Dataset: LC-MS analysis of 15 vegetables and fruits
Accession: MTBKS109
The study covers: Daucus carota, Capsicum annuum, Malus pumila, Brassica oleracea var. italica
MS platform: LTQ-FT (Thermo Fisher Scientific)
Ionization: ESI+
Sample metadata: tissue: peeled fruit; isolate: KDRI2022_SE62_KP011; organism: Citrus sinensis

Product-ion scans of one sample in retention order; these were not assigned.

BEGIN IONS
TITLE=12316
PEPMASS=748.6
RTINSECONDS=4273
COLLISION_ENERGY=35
238.9 23
240.2 7
267.4 25
300.1 25
325.2 29
345.3 16
355.4 27
421.6 18
431.2 15
452.1 15
464.3 11
469.1 35
509.2 19
524.3 21
534.6 10
554.6 33
559.6 13
571.9 14
579.6 8
599.2 8
602.9 52
604.8 13
618.5 14
623.8 8
658.2 55
675.6 40
690.8 40
700.3 11
701.3 13
711.9 8
714.7 52
720.8 26
727.6 43
730.0 100
730.7 19
731.5 62
END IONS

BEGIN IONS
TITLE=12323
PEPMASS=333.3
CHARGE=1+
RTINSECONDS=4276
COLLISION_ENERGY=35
169.0 4
183.1 6
186.9 6
193.2 2
201.0 7
216.9 3
243.3 2
245.2 2
273.4 2
279.3 37
284.2 2
287.2 15
297.1 100
305.3 3
315.1 75
316.0 4
END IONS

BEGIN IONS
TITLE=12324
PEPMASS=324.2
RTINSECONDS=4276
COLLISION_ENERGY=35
212.0 4
268.2 100
END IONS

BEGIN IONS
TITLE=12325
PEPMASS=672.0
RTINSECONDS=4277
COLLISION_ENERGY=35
283.1 10
311.2 16
321.3 21
325.2 9
333.6 10
349.8 37
353.3 18
367.3 11
379.3 12
383.2 12
399.0 13
423.2 11
435.3 11
438.9 15
447.6 19
454.3 26
463.2 22
472.7 15
483.4 17
538.5 9
539.5 13
540.5 20
548.4 18
567.2 24
609.6 12
612.5 38
613.6 13
625.4 25
626.2 9
635.6 29
639.7 13
644.6 14
653.2 100
654.1 33
654.9 20
658.2 10
END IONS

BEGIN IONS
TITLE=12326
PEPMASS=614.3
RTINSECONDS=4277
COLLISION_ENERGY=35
179.9 6
218.0 7
219.8 11
240.3 7
262.0 5
304.0 13
311.1 18
324.6 11
341.2 9
343.3 7
349.2 6
351.0 6
382.2 8
406.5 6
409.4 14
431.3 5
463.0 10
484.4 8
490.3 8
497.7 22
518.1 17
530.4 25
538.4 8
553.4 8
554.4 12
568.5 14
570.7 9
571.4 14
572.5 9
576.3 9
578.2 8
590.7 14
592.6 9
596.2 100
597.3 23
605.0 9
END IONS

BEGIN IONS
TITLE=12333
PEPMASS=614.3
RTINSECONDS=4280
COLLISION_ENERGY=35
199.4 6
220.1 7
240.2 6
249.3 11
268.1 6
311.2 7
313.2 6
320.1 10
349.2 6
365.1 10
383.0 12
398.1 7
441.7 11
444.5 10
471.4 7
482.2 19
485.6 10
486.2 8
506.5 6
516.5 8
524.1 34
529.7 14
530.3 12
534.1 11
540.1 10
547.0 22
550.9 13
555.2 14
561.3 10
564.9 7
578.1 26
579.1 10
590.6 12
596.1 100
597.0 15
605.4 26
END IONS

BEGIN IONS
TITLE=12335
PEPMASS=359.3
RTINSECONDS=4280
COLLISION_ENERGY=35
123.0 3
146.7 3
182.8 3
187.1 3
197.1 3
211.0 3
227.1 3
228.2 5
245.2 2
251.2 8
264.6 2
265.3 7
271.2 3
275.4 4
277.6 17
278.3 7
285.2 2
297.4 5
298.7 4
311.3 3
313.0 2
323.3 7
341.2 100
342.1 4
350.8 2
END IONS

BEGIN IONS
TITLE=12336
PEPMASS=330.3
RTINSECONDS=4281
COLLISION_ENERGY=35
148.8 3
152.1 3
168.1 3
181.1 4
240.5 5
251.4 3
253.8 3
255.2 2
256.1 2
268.4 3
270.0 3
284.0 3
288.0 3
288.9 5
294.4 25
295.3 5
298.3 3
299.2 3
302.3 6
312.1 100
313.0 7
321.3 5
END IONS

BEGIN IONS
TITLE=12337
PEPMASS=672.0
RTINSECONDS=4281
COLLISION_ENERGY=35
224.3 12
227.9 13
235.2 13
279.3 12
300.0 12
311.3 12
353.2 27
355.4 13
371.3 34
372.9 13
379.2 11
385.3 11
397.0 22
409.4 16
413.1 16
414.3 10
426.1 28
440.3 10
450.4 15
463.1 12
465.7 22
479.3 13
523.3 10
525.0 10
548.5 12
567.5 20
582.1 28
583.6 15
597.6 23
598.4 15
600.5 20
612.3 11
622.4 18
647.9 18
653.4 100
672.2 14
END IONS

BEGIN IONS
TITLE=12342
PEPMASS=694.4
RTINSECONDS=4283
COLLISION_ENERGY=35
206.0 7
220.3 6
261.0 4
263.2 15
284.1 5
317.5 5
351.2 8
353.4 67
377.0 9
407.4 4
417.7 14
420.2 5
436.2 10
443.6 6
447.3 5
453.1 15
468.4 8
493.3 12
497.4 71
506.2 19
511.2 7
514.4 16
515.3 4
530.4 8
532.4 7
533.8 11
564.6 17
580.4 10
593.7 6
608.7 5
630.4 19
650.8 8
657.4 8
676.4 100
677.3 13
685.7 14
END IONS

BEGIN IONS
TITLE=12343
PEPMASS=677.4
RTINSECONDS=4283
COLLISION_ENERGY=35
248.2 29
281.1 10
303.0 19
331.2 23
341.4 12
354.0 17
369.3 14
371.3 34
385.1 12
401.5 9
423.3 11
426.5 12
451.4 11
453.4 8
469.6 13
471.3 25
482.6 8
487.5 13
493.6 20
497.0 8
499.3 13
503.5 10
507.6 10
517.3 14
526.3 30
551.7 10
557.4 16
581.5 8
587.3 15
589.7 7
602.3 8
631.4 14
641.5 15
648.2 16
649.2 13
658.9 100
END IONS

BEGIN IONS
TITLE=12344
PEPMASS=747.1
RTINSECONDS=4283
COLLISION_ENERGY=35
226.1 24
325.3 97
350.8 17
367.1 22
371.3 13
392.3 23
423.5 53
428.3 28
448.5 33
463.4 15
469.6 24
478.2 28
495.4 43
501.2 44
534.3 25
539.2 33
557.2 15
571.4 17
575.6 19
592.3 27
597.4 26
617.4 23
648.5 35
651.4 25
657.6 30
673.5 33
681.5 14
683.4 14
685.4 21
687.9 39
697.3 26
700.4 16
711.2 88
728.6 100
729.3 65
734.8 31
END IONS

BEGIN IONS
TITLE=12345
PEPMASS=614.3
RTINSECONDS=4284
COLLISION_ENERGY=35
210.9 28
247.0 20
276.0 16
286.1 33
304.2 67
331.2 16
341.2 18
349.4 15
351.6 26
366.3 16
379.3 20
382.2 18
389.5 16
434.3 19
440.2 32
452.0 26
453.4 14
486.1 17
512.0 44
525.3 41
529.6 28
530.3 19
533.3 14
538.3 18
552.3 24
554.5 49
556.0 23
560.3 47
567.6 28
568.5 15
572.7 27
578.2 100
586.8 17
595.8 79
596.4 96
597.2 16
END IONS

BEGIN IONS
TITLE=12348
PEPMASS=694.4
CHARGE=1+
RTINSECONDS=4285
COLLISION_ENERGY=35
306.9 9
314.2 8
327.2 18
355.7 9
369.4 9
373.0 10
386.2 12
405.0 11
429.5 15
464.6 9
497.4 100
514.4 27
525.7 10
532.1 11
548.2 23
551.4 9
564.4 16
570.3 8
598.2 35
600.3 10
606.5 15
618.6 19
625.2 17
630.7 8
636.0 32
640.3 34
650.6 27
656.9 14
658.5 64
659.2 52
661.7 10
663.4 19
675.8 62
676.9 11
678.8 21
685.4 18
END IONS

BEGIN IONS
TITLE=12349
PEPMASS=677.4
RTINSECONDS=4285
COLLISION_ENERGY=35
328.1 27
339.2 22
342.5 36
353.5 38
388.4 23
431.3 44
471.2 76
487.3 25
497.1 30
501.6 57
511.3 39
515.7 61
519.3 35
531.3 30
535.3 24
536.6 75
541.5 37
545.2 42
547.4 34
572.4 67
577.6 28
582.3 25
583.1 65
595.1 31
601.2 100
604.3 23
605.5 28
615.3 32
618.0 34
619.5 45
639.3 30
640.6 50
647.6 35
653.7 50
658.4 22
660.8 30
END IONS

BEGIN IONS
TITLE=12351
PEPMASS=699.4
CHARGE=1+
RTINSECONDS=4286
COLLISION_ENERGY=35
347.2 2
365.1 6
421.3 5
537.3 100
538.5 18
END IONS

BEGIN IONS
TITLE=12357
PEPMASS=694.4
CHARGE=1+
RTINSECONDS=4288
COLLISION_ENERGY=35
243.3 12
261.3 14
277.8 7
334.3 9
335.3 11
343.3 6
353.1 100
377.5 6
405.3 5
413.1 7
418.2 9
419.4 9
429.0 6
447.7 9
461.4 7
491.2 8
497.4 100
514.7 18
532.5 8
556.1 9
602.0 7
603.7 27
606.4 12
620.5 6
638.4 17
641.9 12
653.0 7
658.1 6
658.7 5
659.4 81
662.5 24
663.7 6
674.5 16
675.9 14
676.7 70
677.4 7
END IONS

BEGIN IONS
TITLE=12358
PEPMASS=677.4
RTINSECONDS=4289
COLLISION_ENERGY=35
266.3 33
268.1 17
281.0 15
301.1 17
307.0 42
339.3 18
341.3 21
344.2 13
353.4 31
359.3 38
403.5 48
417.4 39
432.3 16
451.3 16
465.3 22
475.5 19
487.3 18
488.4 56
507.6 18
508.3 51
522.9 24
543.4 15
545.4 45
573.4 41
577.9 18
579.3 20
582.4 27
589.3 22
597.5 27
617.1 36
617.8 28
631.2 45
632.5 52
641.5 25
659.2 100
659.9 19
END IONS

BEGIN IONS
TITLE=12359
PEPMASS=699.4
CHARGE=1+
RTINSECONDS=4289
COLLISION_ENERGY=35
347.2 3
365.1 8
421.2 3
537.4 100
538.4 16
END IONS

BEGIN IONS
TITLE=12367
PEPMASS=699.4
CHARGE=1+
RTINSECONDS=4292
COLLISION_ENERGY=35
347.1 3
365.1 8
421.2 5
537.4 100
538.4 14
END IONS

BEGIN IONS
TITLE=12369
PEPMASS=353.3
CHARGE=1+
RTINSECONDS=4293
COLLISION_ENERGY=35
109.0 3
123.0 2
135.0 3
147.1 3
149.1 3
163.0 4
173.1 5
177.1 3
187.1 3
243.2 29
261.2 100
263.3 3
279.2 10
295.2 4
317.3 4
335.3 48
END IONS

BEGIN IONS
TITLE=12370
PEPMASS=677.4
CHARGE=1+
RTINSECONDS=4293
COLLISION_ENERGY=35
192.9 30
199.9 21
258.2 28
315.0 45
324.9 19
339.7 26
357.9 71
362.2 31
369.7 22
408.4 22
415.2 19
420.3 49
433.1 21
440.4 31
456.3 67
481.3 58
498.8 45
529.1 17
533.3 43
543.9 30
553.3 20
589.0 70
596.9 100
598.4 55
604.7 64
605.4 38
619.7 30
626.4 48
631.7 52
633.4 18
642.1 55
649.5 61
651.2 20
659.6 27
660.3 28
677.7 53
END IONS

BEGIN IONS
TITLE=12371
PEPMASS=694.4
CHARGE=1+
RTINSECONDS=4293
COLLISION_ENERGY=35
243.0 20
261.0 37
335.6 34
336.4 35
353.1 28
354.3 100
359.0 28
379.1 29
389.1 21
407.5 28
451.4 18
463.3 21
477.5 19
491.2 30
493.4 27
497.3 47
498.4 58
505.4 27
514.8 22
535.3 62
565.0 24
565.7 56
570.9 50
591.5 20
609.6 25
622.4 30
633.9 30
649.5 24
650.3 25
654.4 22
659.1 38
660.1 44
665.3 32
676.8 72
677.6 94
678.3 23
END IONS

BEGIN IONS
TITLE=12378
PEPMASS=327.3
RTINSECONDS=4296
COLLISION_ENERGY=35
309.2 15
310.3 100
END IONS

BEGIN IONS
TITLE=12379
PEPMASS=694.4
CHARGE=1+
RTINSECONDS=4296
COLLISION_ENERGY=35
261.5 14
267.4 15
295.3 22
314.1 23
322.9 42
340.5 14
353.1 32
354.1 28
371.1 14
378.3 18
391.7 23
401.4 14
445.0 45
446.3 21
459.2 43
479.2 17
497.5 15
498.3 20
516.1 43
537.6 17
543.3 15
548.0 32
555.0 22
560.8 27
597.4 20
621.3 19
634.5 32
635.4 38
651.4 14
659.8 65
660.8 56
665.5 35
676.4 49
677.3 100
678.4 16
685.5 15
END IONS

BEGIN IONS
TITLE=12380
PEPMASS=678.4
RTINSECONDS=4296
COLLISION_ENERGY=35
189.8 16
240.1 45
244.7 12
303.4 17
319.8 29
337.4 57
346.2 41
360.6 16
367.4 13
369.2 35
370.0 16
385.6 49
392.2 14
393.1 19
422.5 15
425.7 35
432.3 41
446.0 31
448.0 9
461.1 13
478.3 31
490.3 26
499.4 38
513.8 35
516.3 15
559.4 49
568.4 23
583.6 27
614.2 37
615.1 18
618.6 11
620.1 27
628.4 33
641.2 26
659.9 100
660.8 47
END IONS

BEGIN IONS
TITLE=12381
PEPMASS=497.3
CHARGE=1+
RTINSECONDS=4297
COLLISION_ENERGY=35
147.0 6
161.0 6
173.2 12
223.2 6
227.1 6
243.3 6
255.1 8
259.3 7
261.3 24
267.1 9
277.2 12
281.4 7
285.4 8
291.3 8
293.3 8
295.1 11
297.1 8
301.4 7
303.4 7
315.2 7
317.3 12
323.2 9
327.7 7
335.3 100
339.4 6
341.5 9
351.3 28
363.3 6
365.3 9
369.3 20
405.4 18
437.1 12
443.4 23
461.3 25
479.4 85
480.3 6
END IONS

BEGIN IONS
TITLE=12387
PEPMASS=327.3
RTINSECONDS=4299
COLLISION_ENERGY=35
309.2 12
310.4 100
END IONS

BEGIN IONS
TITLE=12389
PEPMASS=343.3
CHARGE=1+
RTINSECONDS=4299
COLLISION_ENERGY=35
307.4 3
313.1 7
315.2 11
325.2 100
328.2 8
END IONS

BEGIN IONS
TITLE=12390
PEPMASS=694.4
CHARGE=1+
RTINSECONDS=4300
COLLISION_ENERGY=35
243.0 14
281.3 19
315.5 13
343.6 17
357.5 25
373.4 10
385.5 20
387.2 20
389.1 12
401.3 18
423.3 14
464.6 12
497.8 34
498.6 24
505.3 23
507.6 17
513.5 15
515.6 21
523.6 11
526.4 14
533.6 13
567.0 13
577.2 16
603.2 13
609.1 27
619.3 11
621.6 20
622.8 29
625.9 21
629.1 11
630.8 29
635.3 19
637.6 29
649.3 29
677.5 100
678.4 36
END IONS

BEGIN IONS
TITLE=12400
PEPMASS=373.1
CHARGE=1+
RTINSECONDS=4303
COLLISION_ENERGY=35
312.1 100
313.1 11
329.2 31
330.2 3
339.5 3
340.2 23
341.1 4
342.3 4
343.1 27
344.2 3
357.1 18
358.1 87
359.2 9
END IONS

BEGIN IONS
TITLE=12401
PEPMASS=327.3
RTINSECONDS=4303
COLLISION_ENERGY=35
309.2 18
310.3 100
END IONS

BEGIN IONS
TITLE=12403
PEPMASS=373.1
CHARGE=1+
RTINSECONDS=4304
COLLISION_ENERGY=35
300.3 2
312.1 85
313.2 100
314.3 5
329.1 28
330.2 32
331.2 3
340.2 21
341.1 26
342.2 7
343.2 24
344.2 29
357.1 17
358.1 86
359.1 98
360.2 5
END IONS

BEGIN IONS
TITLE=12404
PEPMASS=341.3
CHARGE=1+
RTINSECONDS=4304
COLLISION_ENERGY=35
307.2 5
313.1 23
314.1 3
315.1 26
316.2 3
325.2 100
327.1 4
328.1 20
329.2 3
341.1 3
END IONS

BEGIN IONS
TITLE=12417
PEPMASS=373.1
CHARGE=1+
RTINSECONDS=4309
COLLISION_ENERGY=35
311.2 3
312.1 51
313.1 100
314.2 7
329.1 15
330.2 31
340.2 15
341.2 25
342.1 3
343.1 19
344.1 22
345.1 2
357.1 7
358.2 57
359.2 81
360.1 6
END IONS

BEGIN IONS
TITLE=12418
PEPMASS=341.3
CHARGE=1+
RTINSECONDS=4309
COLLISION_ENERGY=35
299.2 3
307.3 3
313.1 40
314.3 10
315.1 48
316.1 7
325.2 100
327.2 7
328.1 34
329.2 6
341.2 6
END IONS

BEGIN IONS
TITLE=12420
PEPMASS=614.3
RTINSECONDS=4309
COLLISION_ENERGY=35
213.1 22
261.1 57
262.1 21
302.0 17
304.4 26
311.8 17
317.4 32
326.3 18
353.3 20
415.1 18
417.7 26
422.8 18
425.2 41
470.6 22
491.1 23
507.6 39
508.2 16
512.5 30
528.0 34
530.2 53
534.3 21
549.6 39
553.3 53
554.3 38
555.6 25
559.0 40
567.3 30
568.4 21
570.4 33
572.7 24
576.5 25
578.3 51
582.5 47
590.8 74
596.5 100
597.4 37
END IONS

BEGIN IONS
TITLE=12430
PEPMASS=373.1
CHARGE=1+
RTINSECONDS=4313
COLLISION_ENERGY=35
312.1 87
313.1 100
314.2 7
329.1 25
330.2 33
339.2 2
340.1 19
341.1 28
342.1 6
343.2 20
344.2 31
357.2 13
358.2 81
359.1 94
360.1 6
END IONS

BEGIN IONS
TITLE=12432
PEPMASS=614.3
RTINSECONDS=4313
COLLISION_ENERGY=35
199.3 14
270.1 40
271.2 15
281.1 28
285.2 28
304.1 15
337.4 13
350.2 25
353.1 19
379.0 47
383.3 24
388.1 14
391.2 30
392.1 20
393.2 17
438.9 21
440.5 14
453.5 28
455.3 48
472.4 21
493.4 24
506.9 20
512.0 19
530.6 22
554.0 17
554.7 49
556.4 37
564.4 21
578.1 19
582.1 65
584.6 13
585.3 16
589.5 31
595.5 15
596.4 100
597.3 35
END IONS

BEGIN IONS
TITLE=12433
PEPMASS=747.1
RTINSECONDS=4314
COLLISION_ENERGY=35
214.9 47
227.2 27
265.3 25
279.2 28
329.0 23
361.2 92
372.5 45
404.3 77
424.9 71
433.3 48
445.8 29
448.8 61
450.2 33
453.5 39
466.6 42
468.7 21
475.4 77
483.5 55
498.8 63
517.3 29
532.5 41
533.3 51
571.2 46
574.2 52
605.1 77
615.5 36
632.4 25
641.1 44
645.6 47
659.4 100
677.1 25
700.3 33
715.3 46
728.5 85
729.3 54
746.8 46
END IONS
